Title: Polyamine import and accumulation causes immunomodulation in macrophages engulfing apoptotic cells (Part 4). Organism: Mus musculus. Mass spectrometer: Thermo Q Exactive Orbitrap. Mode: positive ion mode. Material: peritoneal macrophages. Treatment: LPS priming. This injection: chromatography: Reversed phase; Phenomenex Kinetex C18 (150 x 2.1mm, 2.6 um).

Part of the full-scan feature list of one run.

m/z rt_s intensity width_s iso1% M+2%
98.509 55 3.9e4 6 - -
216.123 55 7.0e4 62 - -
131.534 55 5.6e4 4 - -
104.046 55 5.6e4 9 - -
152.071 55 4.3e4 6 - -
116.972 56 4.7e4 11 - -
110.522 56 4.3e5 1 - -
99.014 56 2.9e5 13 - -
131.930 56 2.6e5 15 - -
168.013 56 2.2e5 13 - -
111.969 56 2.0e5 20 - -
111.985 56 1.3e5 18 - -
130.509 56 1.1e5 20 - -
228.978 56 9.6e4 19 - -
138.995 56 9.0e4 23 - -
133.927 56 7.7e4 19 - -
68.994 56 6.8e4 15 - -
153.055 56 5.3e4 20 - -
197.117 56 4.9e4 8 - -
159.969 56 1.2e6 16 - -
149.940 56 3.8e5 12 - -
180.989 56 2.5e5 20 - -
113.060 56 2.4e5 71 - -
112.076 56 2.3e5 77 - -
127.087 56 2.2e5 78 - -
189.959 56 1.3e5 18 - -
170.961 56 1.3e5 21 - -
151.937 56 1.2e5 12 - -
190.979 56 1.0e5 26 - -
137.987 56 9.7e4 28 - -
171.959 56 7.2e4 22 - -
197.153 56 6.5e4 58 - -
173.956 56 5.2e4 7 - -
190.967 56 5.2e4 8 - -
76.042 56 4.6e4 5 - -
123.044 57 1.5e5 65 - -
143.070 57 1.4e5 65 - -
101.035 57 1.2e5 74 - -
129.055 57 5.5e4 5 - -
156.066 57 5.0e4 16 - -
82.066 57 4.3e4 2 - -
74.024 57 4.2e4 7 - -
174.957 57 1.7e5 22 - -
196.008 57 1.2e5 10 - -
87.005 57 7.8e4 14 - -
119.001 57 7.6e4 9 - -
141.055 57 4.9e4 6 - -
159.084 57 2.0e5 69 - -
271.226 57 4.8e4 4 - -
116.082 57 4.6e4 8 - -
104.524 57 3.9e4 3 - -
72.938 58 5.5e4 17 - -
110.522 59 4.7e5 3 - -
89.507 59 5.0e5 22 - -
114.964 59 7.2e4 17 - -
157.974 59 7.1e4 18 - -
69.071 59 5.2e4 20 - -
83.086 59 4.8e4 17 - -
134.972 59 4.7e4 4 - -
176.991 59 4.4e4 5 - -
191.956 59 4.3e4 4 - -
144.957 59 3.7e4 4 - -
131.974 60 1.3e6 19 - -
109.023 60 3.8e5 23 - -
153.998 60 2.7e5 14 - -
152.995 60 2.5e5 20 - -
185.983 60 2.0e5 20 - -
129.979 60 1.3e5 43 - -
157.086 60 1.2e5 59 - -
133.105 60 1.1e5 9 - -
126.990 60 8.9e4 41 - -
196.016 60 8.8e4 16 - -
175.954 60 8.7e4 17 - -
115.039 60 6.9e4 16 - -
155.990 60 5.7e4 13 - -
100.014 60 4.1e4 3 - -
217.953 60 4.1e4 2 - -
130.086 60 5.5e5 75 - -
127.075 60 2.0e5 76 - -
85.065 60 9.2e4 62 - -
200.995 60 8.5e4 20 - -
112.051 60 6.8e4 60 - -
129.102 60 5.8e4 40 - -
139.098 60 4.1e4 3 - -
111.519 60 3.9e5 21 16 -
111.056 60 3.9e5 76 - -
97.515 60 3.4e5 19 - -
155.993 60 2.4e5 18 - -
183.989 60 2.0e5 16 - -
77.999 60 1.4e5 15 - -
145.061 60 1.2e5 62 - -
192.980 60 6.1e4 12 - -
154.997 60 5.8e4 9 - -
96.961 60 4.5e4 4 - -
159.963 60 3.9e4 6 - -
193.989 60 3.8e4 2 - -
170.985 61 1.4e5 16 - -
156.966 61 1.1e5 48 - -
140.082 61 9.8e4 59 - -
139.963 61 9.6e4 19 - -
121.065 61 8.5e4 45 - -
116.962 61 7.0e4 21 - -
212.012 61 5.1e4 8 - -
190.966 61 4.1e4 3 - -
100.087 61 3.9e4 3 - -
100.012 61 2.3e5 22 - -
159.065 61 4.2e4 3 - -
129.053 61 4.5e4 6 - -
156.138 62 5.8e4 15 - -
115.039 62 5.7e4 2 - -
116.524 62 5.5e4 5 - -
152.071 62 4.7e4 7 - -
144.138 62 4.6e4 3 - -
110.016 62 4.4e4 11 - -
104.524 62 4.3e4 3 - -
303.920 62 4.0e4 2 - -
159.076 62 3.6e4 5 - -
110.522 62 4.4e5 3 - -
115.017 62 1.2e5 21 - -
210.932 62 6.1e4 15 - -
129.054 62 5.3e4 7 - -
196.993 62 5.0e4 30 - -
118.032 62 4.6e4 8 - -
183.945 62 4.2e4 4 - -
126.078 62 5.4e4 33 - -
140.032 62 4.1e4 3 - -
157.988 63 1.4e5 20 - -
81.071 63 6.8e4 59 - -
123.117 63 5.9e4 57 - -
162.967 63 5.0e4 11 - -
232.980 64 7.6e4 7 - -
187.107 64 5.1e4 6 - -
188.128 64 3.7e4 3 - -
108.081 64 3.5e4 4 - -
136.087 64 5.1e4 9 - -
126.103 64 1.8e5 48 - -
196.154 64 1.1e5 9 - -
173.078 64 1.1e5 9 - -
181.992 64 6.8e4 11 - -
111.044 64 6.0e4 59 - -
116.053 64 6.0e4 11 - -
112.062 64 5.7e4 7 - -
116.082 64 5.6e4 3 - -
153.077 64 4.5e4 8 - -
187.133 64 4.3e4 3 - -
178.086 64 3.8e4 4 - -
183.945 65 4.2e4 7 - -
560.078 65 8.6e4 12 - -
224.011 65 5.7e4 18 - -
96.961 65 3.9e4 4 - -
164.994 65 4.8e4 6 - -
142.097 65 4.5e4 4 - -
85.060 65 4.2e4 5 - -
187.096 65 4.0e4 2 - -
131.534 66 6.8e4 17 - -
184.485 66 4.2e4 4 - -
303.920 66 3.9e4 4 - -
128.082 66 4.5e4 3 - -
142.061 66 4.1e4 1 - -
141.978 67 7.5e4 13 - -
224.988 67 4.7e4 7 - -
141.102 67 4.1e4 7 - -
191.971 67 6.6e4 50 - -
137.082 68 5.2e4 18 - -
138.986 68 4.4e4 4 - -
208.004 68 4.3e4 2 - -
271.226 68 3.8e4 4 - -
87.045 68 1.2e5 31 - -
167.977 68 5.4e4 9 - -
236.938 68 4.7e4 3 - -
346.031 68 4.4e4 3 - -
436.341 68 3.7e4 2 - -
171.993 69 4.8e5 49 - -
139.982 69 4.5e5 11 - -
94.046 69 4.0e5 56 - -
107.031 69 2.9e5 41 - -
389.972 69 1.3e5 20 - -
190.993 69 8.7e4 9 - -
215.983 69 6.7e4 32 - -
199.029 69 4.9e4 2 - -
158.154 69 4.9e4 10 - -
159.101 69 4.6e4 9 - -
123.092 69 4.0e4 4 - -
162.998 69 1.5e5 10 - -
155.013 69 1.3e5 44 - -
465.967 69 9.0e4 14 - -
196.039 69 6.9e4 32 - -
119.014 69 5.8e4 12 - -
201.972 69 5.3e4 5 - -
128.046 69 4.6e4 8 - -
141.055 69 4.3e4 4 - -
79.520 69 4.2e4 3 - -
81.045 69 3.9e4 11 - -
113.035 69 5.2e4 7 - -
101.080 69 4.0e4 2 - -
152.071 70 4.7e4 2 - -
128.118 70 4.2e4 3 - -
104.031 71 2.6e5 47 - -
92.523 71 1.4e5 50 - -
140.021 71 6.4e4 44 - -
152.947 71 5.8e4 12 - -
116.524 71 4.7e4 8 - -
97.992 71 1.4e6 50 - -
381.985 71 9.8e5 23 - -
102.536 71 8.7e5 57 - -
91.028 71 4.9e5 44 - -
145.035 71 3.8e5 47 - -
383.982 71 3.1e5 23 - -
342.014 71 1.9e5 22 - -
84.960 71 1.8e5 51 - -
184.485 71 5.7e4 13 - -
94.546 71 4.0e4 4 - -
104.054 71 3.5e4 3 - -
81.521 72 1.1e6 21 - -
123.041 72 1.6e5 51 - -
403.967 72 1.4e5 19 - -
368.993 72 9.2e4 24 - -
470.987 72 7.4e4 23 - -
405.964 72 4.9e4 12 - -
128.144 72 4.9e4 5 - -
180.044 72 4.6e4 8 - -
159.149 72 4.1e4 1 - -
443.985 72 2.3e5 23 - -
173.030 72 1.5e5 47 - -
171.005 72 9.9e4 56 - -
103.032 72 8.1e4 22 - -
238.145 72 6.1e4 14 - -
156.065 72 5.7e4 29 - -
91.524 72 5.6e4 11 - -
118.032 72 4.6e4 9 - -
116.082 72 4.5e4 4 - -
100.040 72 2.2e5 77 - -
131.070 72 4.2e4 5 - -
382.988 73 1.2e5 20 - -
113.035 73 4.8e4 3 - -
186.112 74 5.6e4 32 - -
137.096 74 5.5e4 30 - -
141.054 74 4.6e4 3 - -
114.027 74 3.8e4 4 - -
159.113 75 7.2e5 37 - -
379.990 75 7.0e4 22 - -
434.990 75 5.5e4 15 - -
113.036 75 5.4e4 3 - -
691.010 75 4.8e4 12 - -
139.049 75 4.2e4 5 - -
111.538 75 3.9e4 5 - -
139.098 75 3.9e4 10 - -
101.080 75 3.3e4 3 - -
85.077 75 7.6e5 47 - -
87.092 75 2.2e5 52 - -
346.031 75 6.2e4 5 - -
211.169 75 5.5e4 6 - -
187.133 75 4.9e4 5 - -
227.164 75 4.3e4 2 - -
138.995 75 4.0e4 3 - -
173.081 75 4.0e4 7 - -
180.044 75 3.7e4 4 - -
90.056 75 8.7e5 62 - -
302.019 75 2.7e5 23 - -
162.007 75 1.4e5 43 - -
104.035 75 9.8e4 60 - -
103.087 75 8.8e4 53 - -
157.122 75 8.6e4 61 - -
155.974 75 6.6e4 52 - -
100.087 75 5.2e4 4 - -
187.108 75 4.5e4 3 - -
112.062 75 4.2e4 5 - -
128.082 75 3.8e4 6 - -
81.521 76 9.6e5 3 - -
71.061 76 6.2e4 51 - -
129.055 76 6.0e4 30 - -
94.546 76 4.7e4 2 - -
324.001 76 4.5e4 10 - -
191.001 76 4.1e4 6 - -
128.118 76 3.9e4 3 - -
147.076 76 3.9e4 3 - -
103.038 76 3.5e4 5 - -
131.090 76 3.4e4 2 - -
187.096 76 3.9e4 8 - -
132.004 77 5.1e4 27 - -
137.096 77 4.4e4 5 - -
119.037 77 8.3e4 43 - -
118.032 77 4.6e4 3 - -
112.520 77 4.3e4 2 - -
101.097 77 4.2e4 5 - -
367.990 78 7.9e5 24 - -
344.013 78 5.7e5 24 - -
111.541 78 2.5e5 31 - -
351.012 78 1.8e5 20 - -
255.944 78 6.0e4 27 - -
176.055 78 5.2e4 16 - -
104.524 78 4.4e4 4 - -
159.149 78 4.3e4 4 - -
370.999 78 4.2e4 9 - -
99.014 78 1.4e5 5 - -
127.112 78 7.2e4 59 - -
176.013 78 7.1e4 40 - -
83.537 78 5.1e4 2 - -
128.144 78 4.3e4 4 - -
165.091 78 4.1e4 3 - -
131.082 78 2.5e5 50 - -
365.995 78 5.5e4 15 - -
127.544 78 4.5e4 3 - -
116.053 78 4.2e4 4 - -
364.039 78 3.9e4 2 - -
158.972 79 4.7e4 11 - -
708.037 79 6.4e4 17 - -
345.016 79 6.0e4 24 - -
352.045 79 4.6e4 5 - -
109.516 79 4.4e4 5 - -
349.017 79 4.8e5 20 - -
348.013 79 1.9e5 23 - -
91.025 79 8.3e4 41 - -
317.055 79 6.6e4 18 - -
117.055 79 6.5e4 56 - -
358.995 79 6.3e4 30 - -
160.116 79 6.2e4 33 - -
153.055 79 5.5e4 16 - -
128.046 79 5.2e4 27 - -
114.027 79 4.8e4 3 - -
134.045 79 4.5e4 4 - -
142.061 79 4.2e4 4 - -
141.102 79 4.0e4 9 - -
142.050 79 3.8e4 4 - -
89.035 80 1.0e5 50 - -
338.016 80 7.8e4 28 - -
639.102 80 4.9e4 8 - -
135.970 80 4.9e4 2 - -
99.056 80 1.2e6 56 - -
183.138 80 6.7e4 59 - -
141.055 80 4.9e4 25 - -
283.262 80 7.0e4 58 - -
131.534 80 5.0e4 5 - -
111.538 80 4.2e4 2 - -
153.077 80 4.0e4 5 - -
81.521 81 9.3e5 6 - -
84.081 81 3.9e5 70 - -
354.040 81 3.7e5 30 13 -
208.190 81 3.5e5 51 - -
363.035 81 3.4e5 23 - -
235.092 81 3.1e5 20 - -
186.539 81 2.8e5 14 - -
82.538 81 2.6e5 47 - -
110.522 81 2.1e5 3 - -
166.026 81 1.7e5 17 - -
150.014 81 1.7e5 45 - -
93.055 81 1.5e5 48 - -
130.008 81 1.4e5 39 - -
95.524 81 1.0e5 35 - -
125.964 81 9.1e4 41 - -
247.092 81 8.5e4 14 - -
119.014 81 5.7e4 5 - -
136.087 81 5.3e4 9 - -
131.930 81 5.2e4 9 - -
660.080 81 5.2e4 11 - -
88.525 81 4.7e4 5 - -
145.086 81 4.4e4 7 - -
100.033 81 3.1e5 44 - -
185.023 81 2.2e5 48 - -
189.087 81 1.5e5 16 - -
120.024 81 1.4e5 44 - -
128.019 81 7.7e4 46 - -
83.086 81 4.9e4 20 - -
350.014 81 4.8e4 8 - -
73.274 81 3.9e4 9 - -
79.019 81 1.1e6 46 - -
88.024 81 9.9e5 43 - -
175.031 81 3.0e5 13 - -
638.099 81 1.7e5 14 - -
488.998 81 1.5e5 22 - -
154.967 81 1.5e5 57 - -
101.528 81 1.4e5 26 - -
378.040 81 1.3e5 33 - -
122.019 81 1.0e5 48 - -
139.112 81 9.1e4 62 - -
169.122 81 8.2e4 62 - -
187.107 81 4.7e4 5 - -
130.123 81 3.6e4 4 - -
160.060 82 2.5e5 26 - -
355.024 82 2.0e5 29 - -
102.971 82 1.6e5 48 - -
108.537 82 8.1e4 12 - -
82.023 82 8.1e4 42 - -
486.960 82 7.2e4 29 - -
113.096 82 5.7e4 56 - -
211.169 82 4.6e4 20 - -
331.044 82 3.8e5 19 - -
373.015 82 5.4e4 12 - -
131.070 82 4.9e4 18 - -
96.056 82 4.1e4 3 - -
115.050 82 1.7e5 56 - -
145.000 82 6.3e4 48 - -
86.024 82 4.0e4 8 - -
85.051 82 4.0e4 3 - -
336.017 83 5.9e4 27 - -
173.023 83 4.2e4 3 - -
116.082 83 4.9e4 15 - -
104.529 83 1.2e5 21 - -
140.071 83 7.0e4 44 - -
209.153 83 5.5e4 43 - -
